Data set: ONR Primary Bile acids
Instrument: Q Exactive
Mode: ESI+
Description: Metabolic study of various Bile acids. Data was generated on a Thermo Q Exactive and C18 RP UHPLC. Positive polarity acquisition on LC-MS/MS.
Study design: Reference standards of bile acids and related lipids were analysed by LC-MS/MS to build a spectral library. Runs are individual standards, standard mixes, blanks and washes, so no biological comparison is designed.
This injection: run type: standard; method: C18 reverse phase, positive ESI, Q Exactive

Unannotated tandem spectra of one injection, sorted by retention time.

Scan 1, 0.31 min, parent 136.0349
mz,intensity
91.054,8
97.008,9
99.003,15
104.009,2
111.023,2
113.019,43
117.960,2
122.019,100
123.023,2
136.035,25

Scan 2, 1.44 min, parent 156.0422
mz,intensity
72.937,58
74.097,19
90.948,33
108.958,8
113.964,95
114.966,11
115.964,10
130.063,11
131.974,55
156.042,100

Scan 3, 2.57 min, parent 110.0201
mz,intensity
55.055,1
77.999,4
79.054,3
81.070,6
87.004,100
88.004,4
90.948,3
93.070,4
96.009,22
97.010,1

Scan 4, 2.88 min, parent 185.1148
mz,intensity
62.055,3
84.960,100
102.970,29
120.981,19
143.997,9
162.008,30
185.115,86

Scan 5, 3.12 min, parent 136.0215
mz,intensity
91.054,15
95.104,3
136.022,100

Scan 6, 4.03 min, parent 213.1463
mz,intensity
63.919,4
84.960,10
88.076,18
129.047,6
141.001,18
145.043,7
149.941,38
158.028,8
195.132,5
213.145,100

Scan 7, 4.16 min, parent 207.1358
mz,intensity
84.960,100
102.970,25
120.981,7
125.986,7
133.114,5
143.997,30
149.060,10
165.114,6
186.917,5
207.136,32

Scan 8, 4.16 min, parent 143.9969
mz,intensity
56.965,5
79.018,23
84.960,44
88.023,24
97.008,10
102.970,13
120.024,11
120.981,10
121.966,16
122.019,100

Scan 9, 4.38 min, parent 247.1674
mz,intensity
61.968,5
119.835,6
124.087,100
218.999,6
242.907,14
247.169,8

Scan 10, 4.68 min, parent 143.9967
mz,intensity
56.965,7
79.018,41
84.960,48
88.023,40
97.008,10
102.970,17
120.023,9
120.981,9
121.966,23
122.019,100

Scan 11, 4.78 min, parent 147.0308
mz,intensity
64.928,9
91.054,2
97.008,5
102.989,2
105.954,2
122.019,10
123.964,54
124.015,100
142.025,16
147.031,5

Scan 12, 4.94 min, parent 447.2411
mz,intensity
393.211,22
411.221,44
412.224,5
429.231,52
447.242,100

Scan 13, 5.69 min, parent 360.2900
mz,intensity
81.070,80
95.085,79
96.089,57
109.101,54
135.117,66
136.120,78
148.120,59
150.136,53
162.136,78
360.288,100

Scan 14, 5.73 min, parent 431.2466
mz,intensity
91.923,2
93.899,1
395.228,10
413.236,61
414.240,6
431.242,100

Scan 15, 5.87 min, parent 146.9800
mz,intensity
64.928,16
97.008,5
105.954,8
121.967,2
122.019,6
123.023,2
123.964,100
124.015,72
142.026,9
146.981,2

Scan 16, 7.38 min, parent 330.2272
mz,intensity
74.937,2
124.087,2
153.003,9
155.019,17
171.014,100
172.014,3
207.124,4
223.118,9
239.113,36
307.212,18

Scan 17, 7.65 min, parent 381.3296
mz,intensity
52.894,3
58.049,3
129.048,20
145.043,24
249.882,4
287.852,4
381.330,100

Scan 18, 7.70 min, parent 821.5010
mz,intensity
142.013,7
227.049,6
358.812,7
407.170,7
409.183,26
410.187,10
411.198,100
429.210,67
447.219,40
531.219,6

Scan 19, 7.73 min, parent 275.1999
mz,intensity
77.006,10
81.070,15
91.925,18
92.057,11
119.085,11
147.117,14
161.132,18
240.019,12
256.266,13
275.200,100

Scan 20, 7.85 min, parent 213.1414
mz,intensity
88.076,9
90.903,11
131.930,26
145.043,7
148.944,10
148.969,11
149.940,100
167.951,7
172.957,7
213.142,20

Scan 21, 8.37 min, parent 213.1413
mz,intensity
88.076,6
90.903,8
131.930,22
145.043,9
148.944,11
149.940,100
167.951,8
172.957,9
195.131,7
213.142,33

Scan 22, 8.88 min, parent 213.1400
mz,intensity
88.076,8
90.904,6
129.048,8
131.930,25
145.043,15
149.940,100
167.951,6
172.957,8
195.132,9
213.142,42

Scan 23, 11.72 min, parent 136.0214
mz,intensity
50.070,2
57.966,1
64.986,1
91.055,2
94.065,2
109.076,3
136.022,100

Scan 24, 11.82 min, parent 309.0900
mz,intensity
90.977,10
138.993,4
210.008,5
227.035,15
228.019,10
229.014,12
245.047,4
268.062,100
269.065,5
309.088,10

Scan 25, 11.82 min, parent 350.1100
mz,intensity
90.977,3
106.121,3
227.036,8
229.014,3
268.034,4
268.062,100
268.091,4
269.065,11
275.126,3
309.087,37

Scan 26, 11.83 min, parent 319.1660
mz,intensity
64.978,11
67.009,1
90.977,10
98.016,1
219.138,1
297.088,2
297.984,1
319.166,100
